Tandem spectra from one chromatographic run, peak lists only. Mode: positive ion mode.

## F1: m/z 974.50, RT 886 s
[416.215, 100%]; [702.341, 61%]; [120.080, 50%]; [248.123, 42%]; [136.075, 35%]; [147.074, 29%]; [288.153, 28%]; [398.203, 28%]; [417.220, 26%]; [970.624, 25%]; [972.109, 25%]; [966.341, 23%]; [944.478, 23%]; [703.347, 22%]

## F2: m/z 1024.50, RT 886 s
[416.213, 100%]; [702.339, 43%]; [248.124, 26%]; [288.156, 25%]; [120.080, 25%]; [417.216, 22%]; [398.202, 18%]; [147.075, 18%]; [544.275, 17%]; [136.075, 17%]; [270.143, 16%]; [703.343, 16%]; [556.268, 14%]; [944.483, 14%]

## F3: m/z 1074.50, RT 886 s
[416.212, 100%]; [702.338, 54%]; [248.123, 34%]; [288.153, 27%]; [417.209, 23%]; [815.419, 20%]; [1066.094, 20%]; [120.079, 20%]; [703.349, 19%]; [147.074, 19%]; [684.333, 17%]; [1067.990, 17%]; [398.201, 17%]; [556.269, 16%]

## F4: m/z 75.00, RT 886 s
[59.049, 100%]; [53.001, 16%]; [69.046, 13%]; [60.050, 8%]; [53.037, 6%]; [60.081, 6%]; [55.053, 6%]; [51.025, 4%]; [61.040, 4%]; [72.083, 3%]; [52.027, 3%]; [70.066, 2%]; [65.039, 2%]

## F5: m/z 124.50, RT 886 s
[118.087, 100%]; [58.065, 94%]; [59.050, 43%]; [65.039, 35%]; [72.080, 31%]; [73.064, 27%]; [109.012, 26%]; [121.031, 25%]; [108.080, 24%]; [91.057, 22%]; [55.054, 19%]; [77.038, 17%]; [59.072, 17%]; [121.083, 16%]

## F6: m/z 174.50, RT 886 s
[149.023, 100%]; [158.154, 47%]; [135.045, 24%]; [133.068, 21%]; [169.079, 19%]; [121.029, 17%]; [117.065, 16%]; [161.102, 16%]; [155.093, 13%]; [123.043, 12%]; [93.062, 12%]; [105.070, 12%]; [135.096, 12%]; [162.112, 11%]

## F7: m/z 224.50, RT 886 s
[149.023, 100%]; [209.117, 69%]; [205.158, 30%]; [95.086, 21%]; [177.057, 19%]; [153.057, 17%]; [155.073, 15%]; [150.027, 14%]; [139.038, 14%]; [141.002, 13%]; [159.066, 12%]; [173.084, 12%]; [220.187, 12%]; [207.168, 12%]

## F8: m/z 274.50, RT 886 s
[149.022, 100%]; [209.117, 99%]; [251.128, 26%]; [254.248, 26%]; [210.120, 15%]; [150.025, 11%]; [153.053, 11%]; [256.297, 10%]; [139.037, 8%]; [255.250, 7%]; [135.042, 6%]; [205.086, 6%]; [57.070, 5%]; [121.025, 4%]

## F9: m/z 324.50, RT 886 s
[279.230, 100%]; [314.340, 80%]; [320.292, 40%]; [277.212, 40%]; [312.322, 38%]; [307.094, 32%]; [295.223, 25%]; [315.342, 24%]; [293.213, 24%]; [311.164, 23%]; [157.100, 22%]; [261.219, 21%]; [280.236, 20%]; [197.123, 20%]

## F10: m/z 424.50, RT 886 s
[416.317, 100%]; [409.163, 73%]; [387.180, 50%]; [417.319, 35%]; [105.069, 32%]; [323.274, 32%]; [121.064, 25%]; [341.282, 25%]; [410.166, 18%]; [388.180, 15%]; [267.123, 13%]; [414.296, 12%]; [76.038, 10%]; [324.276, 8%]

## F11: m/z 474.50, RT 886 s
[454.271, 100%]; [341.019, 92%]; [445.121, 77%]; [416.315, 76%]; [429.094, 47%]; [455.266, 42%]; [147.068, 38%]; [430.090, 38%]; [460.330, 31%]; [281.250, 31%]; [466.309, 27%]; [342.019, 26%]; [446.120, 25%]; [417.315, 25%]

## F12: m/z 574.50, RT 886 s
[303.168, 100%]; [180.101, 94%]; [174.884, 31%]; [305.183, 29%]; [558.409, 23%]; [446.173, 21%]; [468.251, 20%]; [563.350, 18%]; [569.307, 17%]; [304.172, 16%]; [569.203, 14%]; [571.268, 13%]; [551.310, 13%]; [454.263, 12%]

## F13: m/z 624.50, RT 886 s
[610.175, 100%]; [602.151, 73%]; [612.176, 70%]; [355.070, 56%]; [611.182, 55%]; [617.327, 47%]; [341.124, 33%]; [299.138, 33%]; [329.127, 30%]; [613.186, 28%]; [603.161, 24%]; [331.140, 24%]; [356.073, 23%]; [611.248, 20%]

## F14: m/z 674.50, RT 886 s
[254.248, 100%]; [272.260, 63%]; [409.164, 43%]; [255.251, 33%]; [658.329, 31%]; [671.295, 29%]; [659.440, 26%]; [663.314, 25%]; [425.140, 25%]; [657.258, 25%]; [651.359, 25%]; [429.092, 23%]; [655.241, 20%]; [667.349, 18%]

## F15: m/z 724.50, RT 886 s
[425.135, 100%]; [710.379, 54%]; [703.347, 48%]; [409.159, 48%]; [702.344, 43%]; [702.225, 43%]; [716.205, 42%]; [705.348, 39%]; [702.094, 38%]; [705.138, 37%]; [718.243, 36%]; [713.386, 36%]; [700.398, 35%]; [707.334, 34%]

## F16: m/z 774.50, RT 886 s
[409.160, 100%]; [120.080, 34%]; [410.161, 31%]; [758.235, 28%]; [425.136, 28%]; [387.187, 26%]; [758.312, 25%]; [416.217, 24%]; [769.443, 24%]; [756.441, 22%]; [398.208, 22%]; [760.214, 21%]; [762.511, 20%]; [759.229, 19%]

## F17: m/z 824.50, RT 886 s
[425.134, 100%]; [426.137, 32%]; [120.079, 20%]; [416.214, 18%]; [427.134, 14%]; [136.075, 13%]; [815.427, 12%]; [820.348, 11%]; [807.822, 10%]; [816.435, 10%]; [802.421, 8%]; [159.092, 8%]; [86.096, 7%]; [702.344, 7%]

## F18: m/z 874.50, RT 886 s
[120.079, 100%]; [416.213, 92%]; [702.348, 64%]; [248.121, 55%]; [136.075, 55%]; [865.013, 41%]; [147.075, 38%]; [866.401, 38%]; [871.450, 37%]; [857.427, 37%]; [853.939, 37%]; [86.095, 36%]; [398.203, 35%]; [856.588, 32%]

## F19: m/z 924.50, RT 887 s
[416.216, 100%]; [702.333, 71%]; [120.079, 63%]; [136.075, 49%]; [921.510, 40%]; [398.204, 34%]; [248.125, 33%]; [922.512, 27%]; [913.485, 27%]; [417.218, 27%]; [416.310, 26%]; [920.090, 26%]; [916.261, 24%]; [909.693, 24%]

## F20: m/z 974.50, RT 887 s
[416.215, 100%]; [702.345, 55%]; [120.081, 42%]; [136.076, 33%]; [248.126, 33%]; [703.344, 32%]; [288.156, 28%]; [398.204, 23%]; [417.221, 22%]; [965.545, 22%]; [147.077, 22%]; [684.334, 21%]; [971.397, 21%]; [960.404, 20%]

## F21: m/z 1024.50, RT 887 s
[416.213, 100%]; [702.332, 56%]; [288.154, 36%]; [120.078, 34%]; [398.200, 28%]; [248.122, 28%]; [147.076, 25%]; [417.211, 24%]; [1022.961, 23%]; [703.344, 23%]; [136.075, 23%]; [684.328, 22%]; [1007.447, 21%]; [556.272, 17%]

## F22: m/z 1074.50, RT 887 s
[416.213, 100%]; [702.334, 64%]; [248.121, 30%]; [417.216, 28%]; [288.153, 28%]; [398.193, 23%]; [455.217, 21%]; [684.324, 20%]; [645.319, 19%]; [120.077, 19%]; [1069.187, 19%]; [1067.995, 18%]; [136.075, 18%]; [815.426, 17%]

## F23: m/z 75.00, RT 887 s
[59.050, 100%]; [58.030, 23%]; [69.045, 16%]; [53.002, 13%]; [51.022, 6%]; [72.081, 6%]; [65.035, 5%]; [61.027, 5%]; [60.058, 4%]; [61.038, 4%]; [55.054, 3%]; [53.037, 3%]; [60.078, 3%]; [72.046, 2%]

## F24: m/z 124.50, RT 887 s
[58.065, 100%]; [118.087, 88%]; [65.038, 62%]; [59.049, 59%]; [77.038, 43%]; [121.030, 41%]; [91.052, 32%]; [114.089, 25%]; [72.081, 22%]; [73.064, 20%]; [59.072, 19%]; [69.070, 16%]; [93.037, 15%]; [107.073, 12%]

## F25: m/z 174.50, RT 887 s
[149.023, 100%]; [158.153, 38%]; [121.027, 16%]; [150.027, 14%]; [161.094, 12%]; [158.098, 12%]; [133.066, 11%]; [163.042, 11%]; [172.106, 10%]; [135.096, 10%]; [91.054, 10%]; [65.038, 9%]; [135.044, 9%]; [84.963, 8%]

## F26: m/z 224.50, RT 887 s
[149.023, 100%]; [209.116, 42%]; [205.158, 29%]; [177.056, 22%]; [159.066, 13%]; [150.027, 11%]; [161.103, 11%]; [121.027, 9%]; [133.099, 9%]; [153.055, 9%]; [135.114, 9%]; [95.086, 8%]; [203.118, 8%]; [135.043, 7%]

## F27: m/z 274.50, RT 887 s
[209.116, 100%]; [149.022, 67%]; [254.247, 27%]; [251.126, 21%]; [210.119, 20%]; [256.300, 10%]; [153.053, 10%]; [139.037, 7%]; [255.250, 6%]; [135.043, 5%]; [150.025, 5%]; [252.130, 4%]; [224.234, 4%]; [57.069, 3%]

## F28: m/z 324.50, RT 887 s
[314.341, 100%]; [279.230, 65%]; [312.326, 51%]; [277.215, 43%]; [320.298, 40%]; [307.092, 33%]; [199.169, 29%]; [297.245, 26%]; [295.230, 25%]; [112.893, 24%]; [315.344, 23%]; [135.115, 22%]; [321.128, 22%]; [321.302, 22%]

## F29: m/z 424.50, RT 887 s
[416.318, 100%]; [409.164, 67%]; [387.182, 49%]; [417.319, 29%]; [105.070, 28%]; [323.271, 25%]; [410.167, 23%]; [121.065, 21%]; [341.284, 18%]; [388.181, 15%]; [267.123, 15%]; [414.300, 8%]; [147.067, 8%]; [418.328, 7%]

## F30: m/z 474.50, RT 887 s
[454.271, 100%]; [341.017, 65%]; [445.118, 61%]; [416.313, 52%]; [455.272, 52%]; [429.086, 44%]; [281.243, 34%]; [446.116, 27%]; [342.016, 26%]; [430.084, 26%]; [472.285, 23%]; [470.276, 22%]; [221.082, 21%]; [467.212, 21%]

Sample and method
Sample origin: Homo sapiens
Instrument: TripleTOF 5600+
Clinical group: NASH with hepatocellular carcinoma
Material: serum
Method: SWATH positive mode
Dataset: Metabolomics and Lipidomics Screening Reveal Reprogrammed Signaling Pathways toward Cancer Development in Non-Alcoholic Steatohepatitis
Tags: NASH, HCC, Cancer, Metabolomics
Accession: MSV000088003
